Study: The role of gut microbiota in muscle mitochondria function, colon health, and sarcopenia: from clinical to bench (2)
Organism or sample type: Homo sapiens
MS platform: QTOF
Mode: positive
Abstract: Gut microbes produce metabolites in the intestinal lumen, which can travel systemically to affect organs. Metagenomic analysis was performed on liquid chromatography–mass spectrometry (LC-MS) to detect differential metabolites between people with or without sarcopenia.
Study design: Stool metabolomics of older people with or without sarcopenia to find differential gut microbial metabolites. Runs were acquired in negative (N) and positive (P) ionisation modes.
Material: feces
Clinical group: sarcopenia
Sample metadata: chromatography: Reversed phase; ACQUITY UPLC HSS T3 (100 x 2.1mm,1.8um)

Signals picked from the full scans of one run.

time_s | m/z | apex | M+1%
349 | 371.257 | 5.7e2 | -
349 | 647.305 | 4.9e2 | -
349 | 669.287 | 3.6e2 | -
349 | 283.190 | 4.7e2 | -
349 | 645.290 | 4.2e2 | -
349 | 341.193 | 3.7e2 | -
350 | 330.156 | 1.2e3 | -
350 | 507.367 | 4.7e2 | -
350 | 267.158 | 4.0e2 | -
350 | 186.119 | 3.5e2 | -
350 | 347.159 | 3.4e2 | -
350 | 382.154 | 1.1e3 | -
350 | 279.232 | 4.0e2 | -
350 | 293.210 | 3.3e2 | -
350 | 339.178 | 2.9e2 | -
351 | 249.146 | 6.1e2 | -
351 | 538.336 | 5.6e2 | -
351 | 921.639 | 4.3e2 | -
352 | 151.112 | 5.6e2 | -
352 | 464.373 | 4.1e2 | -
352 | 321.168 | 3.3e2 | -
352 | 207.174 | 1.4e3 | -
352 | 389.269 | 9.4e2 | -
352 | 375.289 | 7.5e2 | -
352 | 439.357 | 6.5e2 | -
352 | 109.101 | 6.1e2 | -
352 | 201.164 | 5.6e2 | -
352 | 189.163 | 4.2e2 | -
353 | 348.274 | 1.1e3 | -
353 | 482.228 | 7.1e2 | -
353 | 107.086 | 3.1e2 | -
353 | 307.189 | 5.4e2 | -
353 | 195.138 | 5.2e2 | -
353 | 300.217 | 4.5e2 | -
353 | 373.273 | 4.3e2 | -
354 | 213.148 | 5.7e2 | -
354 | 235.131 | 3.1e2 | -
354 | 517.385 | 1.1e3 | -
354 | 225.184 | 4.6e2 | -
354 | 279.157 | 4.6e2 | -
355 | 441.371 | 5.5e2 | -
355 | 459.382 | 5.5e2 | -
355 | 247.169 | 3.0e2 | -
355 | 405.263 | 1.2e3 | -
355 | 509.382 | 1.1e3 | -
355 | 353.147 | 5.1e2 | -
355 | 301.154 | 5.0e2 | -
355 | 342.227 | 4.6e2 | -
355 | 299.139 | 4.4e2 | -
356 | 607.311 | 1.1e3 | 31
356 | 427.245 | 9.3e2 | -
356 | 531.364 | 5.7e2 | -
356 | 629.293 | 6.3e2 | -
356 | 221.154 | 2.7e2 | -
357 | 163.133 | 6.9e2 | -
357 | 360.237 | 5.1e2 | -
358 | 325.199 | 4.9e2 | -
358 | 262.981 | 4.9e2 | -
358 | 483.250 | 4.2e2 | -
358 | 130.159 | 4.1e2 | -
358 | 338.968 | 5.3e2 | -
359 | 256.964 | 1.5e3 | -
359 | 101.950 | 1.2e3 | -
359 | 383.203 | 3.4e2 | -
359 | 265.179 | 1.2e3 | -
359 | 107.070 | 3.6e2 | -
359 | 187.065 | 3.6e2 | -
360 | 340.248 | 6.1e2 | -
360 | 318.228 | 5.0e2 | -
360 | 341.193 | 3.5e2 | -
360 | 311.221 | 3.2e2 | -
360 | 293.173 | 3.2e2 | -
360 | 107.967 | 2.7e2 | -
361 | 251.163 | 2.6e2 | -
361 | 179.145 | 1.2e3 | -
361 | 475.378 | 1.1e3 | -
361 | 457.367 | 5.1e2 | -
362 | 515.370 | 7.7e2 | -
362 | 349.198 | 5.6e2 | -
362 | 379.245 | 5.4e2 | -
362 | 439.357 | 5.3e2 | -
362 | 506.346 | 5.0e2 | -
363 | 298.274 | 6.0e2 | -
363 | 397.227 | 4.6e2 | -
363 | 981.527 | 1.5e3 | 61
363 | 483.279 | 1.3e3 | -
363 | 185.154 | 5.8e2 | -
363 | 347.182 | 3.7e2 | -
363 | 367.074 | 2.9e2 | -
364 | 310.133 | 1.2e3 | -
364 | 521.240 | 1.1e3 | -
364 | 291.089 | 9.7e2 | -
364 | 253.141 | 8.4e2 | -
364 | 531.364 | 5.8e2 | -
364 | 274.145 | 3.4e2 | -
364 | 327.147 | 3.2e2 | -
365 | 581.281 | 4.3e2 | -
365 | 359.112 | 8.2e2 | -
365 | 323.183 | 8.1e2 | -
365 | 351.131 | 6.3e2 | -
365 | 351.214 | 6.0e2 | -
366 | 225.184 | 3.5e2 | -
366 | 263.162 | 4.6e2 | -
366 | 483.251 | 4.1e2 | -
367 | 142.976 | 5.7e2 | -
367 | 253.180 | 3.5e2 | -
367 | 362.233 | 3.4e2 | -
367 | 99.980 | 3.3e2 | -
367 | 240.987 | 3.3e2 | -
367 | 107.071 | 2.9e2 | -
367 | 338.967 | 5.5e2 | -
367 | 384.274 | 4.8e2 | -
367 | 262.981 | 4.6e2 | -
367 | 341.193 | 3.0e2 | -
367 | 247.169 | 2.9e2 | -
367 | 195.137 | 2.6e2 | -
368 | 381.310 | 8.8e2 | -
368 | 104.993 | 4.5e2 | -
368 | 95.086 | 3.0e2 | -
368 | 180.978 | 1.2e3 | -
368 | 385.342 | 5.4e2 | -
368 | 283.190 | 4.3e2 | -
369 | 124.024 | 8.2e2 | -
369 | 158.997 | 5.2e2 | -
369 | 542.288 | 5.0e2 | -
369 | 318.227 | 4.9e2 | -
370 | 475.378 | 1.5e3 | 33
370 | 241.180 | 5.1e2 | -
370 | 348.147 | 4.1e2 | -
370 | 239.164 | 3.8e2 | -
370 | 247.086 | 1.5e3 | -
370 | 347.141 | 6.2e2 | -
370 | 494.346 | 4.9e2 | -
370 | 439.267 | 3.4e2 | -
370 | 344.243 | 2.5e2 | -
371 | 799.569 | 9.6e2 | 44
371 | 355.263 | 9.1e2 | -
371 | 426.320 | 5.2e2 | -
371 | 232.099 | 3.9e2 | -
371 | 342.227 | 3.1e2 | -
371 | 395.239 | 2.9e2 | -
371 | 593.324 | 3.3e2 | -
372 | 346.257 | 4.4e2 | -
372 | 589.300 | 3.7e2 | -
372 | 465.281 | 3.7e2 | -
372 | 303.168 | 2.9e2 | -
373 | 529.889 | 3.6e2 | -
373 | 298.273 | 3.4e2 | -
373 | 89.060 | 6.5e2 | -
374 | 222.170 | 1.1e3 | -
374 | 385.114 | 3.7e2 | -
374 | 145.123 | 4.7e2 | -
374 | 306.086 | 4.3e2 | -
374 | 287.135 | 3.9e2 | -
374 | 339.268 | 3.1e2 | -
374 | 357.279 | 3.0e2 | -
375 | 457.367 | 1.2e3 | 35
375 | 531.365 | 6.7e2 | -
375 | 351.099 | 6.3e2 | -
375 | 454.316 | 2.4e2 | -
375 | 562.247 | 5.4e2 | -
375 | 367.208 | 2.7e2 | -
376 | 302.174 | 5.5e2 | -
376 | 535.270 | 3.7e2 | -
376 | 517.312 | 2.9e2 | -
377 | 182.050 | 9.7e2 | -
377 | 95.086 | 3.9e2 | -
378 | 342.264 | 1.1e3 | -
379 | 795.538 | 4.2e2 | -
379 | 335.236 | 4.0e2 | -
379 | 893.487 | 5.2e2 | 57
381 | 445.234 | 1.1e3 | -
381 | 852.506 | 9.2e2 | -
381 | 936.480 | 3.4e2 | -
382 | 572.358 | 5.7e2 | -
383 | 230.248 | 8.7e2 | -
383 | 298.144 | 7.1e2 | -
383 | 300.159 | 5.1e2 | -
383 | 485.267 | 4.6e2 | -
384 | 355.262 | 6.4e2 | -
384 | 517.312 | 3.6e2 | -
385 | 422.290 | 1.2e3 | 31
385 | 475.378 | 6.1e2 | -
386 | 405.263 | 5.5e2 | -
386 | 427.245 | 5.4e2 | -
386 | 267.195 | 2.8e2 | -
386 | 611.283 | 1.4e3 | 32
386 | 313.143 | 1.1e3 | -
386 | 243.099 | 4.3e2 | -
387 | 368.279 | 9.2e2 | -
387 | 335.126 | 3.8e2 | -
387 | 406.352 | 1.1e3 | 31
388 | 104.993 | 5.1e2 | -
388 | 285.123 | 4.6e2 | -
388 | 88.048 | 3.7e2 | -
388 | 609.266 | 3.6e2 | -
388 | 305.172 | 3.8e2 | -
389 | 290.269 | 4.5e2 | -
390 | 605.295 | 9.2e2 | 37
390 | 303.170 | 6.2e2 | -
